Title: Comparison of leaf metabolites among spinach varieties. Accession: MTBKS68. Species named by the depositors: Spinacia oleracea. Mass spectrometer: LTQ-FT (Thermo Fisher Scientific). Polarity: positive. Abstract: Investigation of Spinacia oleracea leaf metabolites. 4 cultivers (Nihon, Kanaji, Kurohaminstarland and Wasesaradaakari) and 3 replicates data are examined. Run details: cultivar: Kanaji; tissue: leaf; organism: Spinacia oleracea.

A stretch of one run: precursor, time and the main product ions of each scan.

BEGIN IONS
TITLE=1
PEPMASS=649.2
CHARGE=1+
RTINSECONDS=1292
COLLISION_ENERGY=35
191.1 8
199.1 20
207.2 42
225.0 75
249.1 13
347.2 30
376.3 11
469.4 10
500.5 10
514.9 8
576.4 22
590.9 33
591.7 10
600.5 25
601.4 9
609.8 7
615.7 57
619.0 22
620.2 12
627.4 22
631.3 100
633.4 16
END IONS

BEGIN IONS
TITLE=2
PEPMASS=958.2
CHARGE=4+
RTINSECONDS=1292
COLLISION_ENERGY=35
922.0 41
923.2 15
925.1 36
926.3 43
929.4 26
930.5 20
942.7 58
1101.9 23
1103.2 14
1139.0 12
1166.2 12
1181.1 16
1193.9 21
1198.2 19
1203.7 19
1210.6 14
1223.1 39
1227.9 12
1229.1 53
1234.1 100
1239.0 19
1240.2 64
END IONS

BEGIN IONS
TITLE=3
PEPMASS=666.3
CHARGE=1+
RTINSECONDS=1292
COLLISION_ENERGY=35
348.2 26
494.1 13
523.6 21
532.6 100
533.6 17
537.6 21
541.4 14
547.0 15
562.9 14
577.2 16
591.4 10
599.5 12
611.4 21
627.1 12
634.8 12
639.5 18
640.9 16
648.2 22
650.7 14
652.9 23
655.0 63
656.9 10
END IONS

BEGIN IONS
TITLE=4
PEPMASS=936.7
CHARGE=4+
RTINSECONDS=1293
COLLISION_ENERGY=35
883.9 50
886.2 38
900.4 52
903.7 49
904.6 37
908.3 81
908.9 56
912.6 49
917.0 37
921.4 53
924.0 43
1135.5 37
1151.5 38
1165.1 45
1167.6 37
1191.7 38
1197.5 57
1200.5 100
1205.7 51
1206.6 41
1210.9 49
1211.7 53
END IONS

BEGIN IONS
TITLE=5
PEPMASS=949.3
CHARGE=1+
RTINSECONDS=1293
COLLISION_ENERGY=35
326.5 17
378.0 6
389.0 41
461.3 12
467.4 8
479.0 56
666.3 17
671.4 7
687.2 45
688.6 24
714.3 4
790.0 13
794.6 44
801.5 11
845.4 19
863.2 6
887.2 26
890.9 100
927.6 12
931.1 32
END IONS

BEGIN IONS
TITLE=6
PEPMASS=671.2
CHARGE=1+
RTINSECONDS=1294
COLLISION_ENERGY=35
332.2 4
347.1 100
389.1 1
495.3 3
508.9 6
END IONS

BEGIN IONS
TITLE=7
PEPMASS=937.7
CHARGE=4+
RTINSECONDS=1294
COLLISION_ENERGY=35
880.8 30
881.9 26
896.7 28
898.9 36
901.5 40
905.0 41
909.5 46
912.4 42
913.1 35
921.9 49
1116.6 38
1133.6 33
1135.7 36
1142.1 29
1152.6 30
1156.5 37
1162.7 27
1200.5 62
1206.5 53
1211.8 100
1216.7 28
1217.5 26
END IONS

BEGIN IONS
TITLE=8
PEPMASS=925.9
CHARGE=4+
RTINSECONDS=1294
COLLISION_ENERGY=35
885.5 25
889.8 51
890.9 26
894.1 27
897.9 87
908.7 28
910.8 28
912.5 33
913.3 27
1116.5 27
1138.1 25
1148.0 48
1148.9 32
1157.2 25
1159.1 27
1183.3 28
1186.1 44
1186.8 30
1191.6 52
1196.5 46
1197.3 100
1202.9 73
END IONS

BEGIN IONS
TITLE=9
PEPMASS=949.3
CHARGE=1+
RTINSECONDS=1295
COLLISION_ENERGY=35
345.2 37
389.0 47
479.0 46
481.4 19
484.4 18
507.1 13
560.1 10
709.9 29
771.4 13
794.4 26
860.1 18
896.8 17
905.3 19
921.3 14
929.7 100
931.6 32
END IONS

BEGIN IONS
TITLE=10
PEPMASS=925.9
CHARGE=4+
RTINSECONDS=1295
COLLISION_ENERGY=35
877.5 22
893.2 19
894.2 32
897.3 21
898.3 59
902.2 23
907.9 20
910.9 24
1121.6 17
1132.0 20
1137.8 18
1148.0 28
1157.0 19
1159.0 17
1164.3 25
1173.4 17
1183.3 18
1186.0 45
1186.7 39
1192.4 27
1197.3 100
1202.0 20
END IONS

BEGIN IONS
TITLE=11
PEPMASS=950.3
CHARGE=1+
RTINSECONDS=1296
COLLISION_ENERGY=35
309.8 27
389.9 15
479.1 64
525.5 8
626.1 18
633.7 18
697.4 34
756.6 24
825.5 17
844.4 27
856.8 16
860.1 28
880.9 54
891.7 46
892.4 72
916.3 44
918.2 18
919.6 11
928.7 15
932.4 100
935.1 31
935.8 77
END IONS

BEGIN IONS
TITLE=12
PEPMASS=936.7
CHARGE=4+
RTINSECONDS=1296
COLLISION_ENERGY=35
876.1 32
896.6 40
900.5 49
903.2 33
904.2 60
908.4 83
911.6 34
912.7 37
914.3 35
915.0 34
921.1 43
1135.5 33
1168.2 34
1188.1 49
1194.2 35
1194.8 39
1197.8 58
1200.1 100
1200.8 74
1211.0 66
1211.6 70
1216.9 57
END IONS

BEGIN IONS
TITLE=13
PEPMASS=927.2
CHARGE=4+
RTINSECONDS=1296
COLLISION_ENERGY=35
840.1 16
890.3 33
891.5 19
893.7 25
894.6 20
898.0 39
898.7 40
902.5 35
911.0 23
1102.3 18
1119.5 22
1121.6 19
1127.6 18
1148.3 25
1157.2 17
1184.0 29
1186.6 79
1191.9 24
1192.8 19
1197.8 100
1200.6 15
1203.0 30
END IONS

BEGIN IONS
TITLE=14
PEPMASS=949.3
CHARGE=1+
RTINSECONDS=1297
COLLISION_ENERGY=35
382.2 100
389.2 47
479.0 38
522.0 41
572.1 35
592.7 29
640.8 29
687.1 73
716.1 20
784.2 12
790.1 23
801.3 65
830.3 34
850.5 38
874.4 74
899.2 36
902.5 83
914.7 65
930.3 63
END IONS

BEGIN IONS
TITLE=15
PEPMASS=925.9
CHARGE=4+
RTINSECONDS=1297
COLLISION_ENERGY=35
861.5 22
890.0 41
893.2 51
893.9 22
897.6 39
898.4 51
901.3 19
902.2 21
1119.0 29
1127.2 20
1153.3 21
1154.2 28
1174.6 24
1180.1 22
1183.5 38
1185.6 32
1186.5 38
1190.7 24
1191.6 21
1197.3 100
1202.4 34
1315.6 20
END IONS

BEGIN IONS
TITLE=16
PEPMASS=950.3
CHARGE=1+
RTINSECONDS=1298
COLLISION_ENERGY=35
389.2 7
392.0 24
479.8 37
644.4 18
680.2 24
703.5 32
738.5 12
812.4 20
816.3 40
842.7 6
860.5 26
887.5 9
899.8 25
901.2 100
924.8 69
931.5 45
932.3 51
END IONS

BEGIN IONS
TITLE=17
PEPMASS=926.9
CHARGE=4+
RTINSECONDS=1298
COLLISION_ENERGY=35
885.9 27
889.8 39
890.5 37
891.7 29
893.9 25
894.6 29
897.7 56
898.7 53
902.1 39
904.3 34
908.2 25
910.9 46
1117.2 29
1144.4 30
1157.6 47
1174.3 32
1186.2 67
1186.9 45
1191.5 38
1197.3 100
1198.0 72
1203.4 31
END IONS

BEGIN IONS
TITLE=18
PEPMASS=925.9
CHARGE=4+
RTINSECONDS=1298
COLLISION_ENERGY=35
832.3 26
869.5 25
889.6 26
893.3 33
894.2 38
897.9 60
901.4 39
910.3 49
1101.5 32
1115.4 24
1137.0 27
1147.3 28
1156.5 50
1169.7 26
1173.2 37
1177.5 24
1179.8 38
1183.1 34
1185.7 77
1190.8 28
1196.6 100
1202.0 42
END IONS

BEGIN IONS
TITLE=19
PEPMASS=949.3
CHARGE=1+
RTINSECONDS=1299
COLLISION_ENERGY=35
501.2 100
675.5 51
701.6 83
774.9 45
829.6 15
863.5 28
878.7 81
903.3 14
916.4 60
917.5 23
END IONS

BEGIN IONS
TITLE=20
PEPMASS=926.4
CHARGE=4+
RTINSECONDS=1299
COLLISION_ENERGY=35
871.1 31
885.5 45
889.8 65
893.8 57
898.2 83
901.4 39
910.6 50
1127.3 45
1129.2 34
1131.4 39
1138.1 33
1141.1 31
1147.4 36
1153.8 43
1158.4 32
1173.9 39
1183.7 51
1186.4 65
1191.6 29
1196.9 100
1197.6 69
1202.4 40
END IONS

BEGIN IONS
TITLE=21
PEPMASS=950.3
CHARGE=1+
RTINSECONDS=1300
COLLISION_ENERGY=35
403.2 12
435.0 8
455.1 5
702.1 13
719.3 3
788.2 8
813.9 19
889.1 55
914.4 100
932.5 40
END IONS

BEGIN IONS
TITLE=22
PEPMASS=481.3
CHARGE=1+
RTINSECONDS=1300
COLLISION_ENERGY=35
303.2 19
347.2 1
371.2 89
409.5 1
427.2 14
445.1 100
445.8 1
463.1 27
END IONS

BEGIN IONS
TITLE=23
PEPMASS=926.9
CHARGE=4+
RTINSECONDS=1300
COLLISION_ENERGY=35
865.6 17
889.9 45
890.9 21
894.0 26
897.8 45
898.6 58
910.6 16
1102.6 20
1115.5 19
1138.0 16
1148.2 16
1154.2 36
1157.3 24
1167.0 16
1174.2 18
1183.8 47
1186.2 63
1187.0 35
1191.8 25
1197.5 100
1202.4 23
1203.3 26
END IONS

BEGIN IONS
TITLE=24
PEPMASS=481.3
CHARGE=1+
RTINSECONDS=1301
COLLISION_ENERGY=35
303.2 19
371.3 83
409.2 1
427.3 13
445.1 100
463.1 32
END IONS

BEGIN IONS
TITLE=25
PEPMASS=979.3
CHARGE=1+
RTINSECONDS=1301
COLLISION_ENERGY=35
639.4 20
767.1 9
784.7 18
813.5 19
816.9 19
861.3 13
863.0 26
918.2 100
961.0 11
END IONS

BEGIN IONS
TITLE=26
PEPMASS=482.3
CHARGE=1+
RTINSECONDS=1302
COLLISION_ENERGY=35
186.4 1
249.1 2
282.8 1
303.5 7
304.2 7
308.2 6
343.2 1
355.0 2
371.0 23
372.2 57
391.1 2
401.6 1
409.4 1
410.6 2
426.2 1
428.4 11
446.2 100
454.3 4
464.2 41
465.2 2
END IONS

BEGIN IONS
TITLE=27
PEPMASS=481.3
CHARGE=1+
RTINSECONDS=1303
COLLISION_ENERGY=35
303.2 20
347.3 1
371.3 90
427.2 17
445.1 100
463.2 28
END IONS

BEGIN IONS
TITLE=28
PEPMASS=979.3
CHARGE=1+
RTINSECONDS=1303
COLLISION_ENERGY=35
339.4 15
521.3 9
740.5 21
817.2 55
900.6 18
939.5 100
945.9 84
978.9 24
END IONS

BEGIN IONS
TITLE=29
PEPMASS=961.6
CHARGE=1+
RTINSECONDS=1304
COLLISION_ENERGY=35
468.1 84
475.9 16
635.3 88
729.3 68
767.7 77
929.2 20
943.2 100
END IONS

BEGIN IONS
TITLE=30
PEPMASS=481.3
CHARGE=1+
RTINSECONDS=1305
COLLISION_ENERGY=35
303.3 18
371.3 82
427.2 14
445.1 100
463.2 26
END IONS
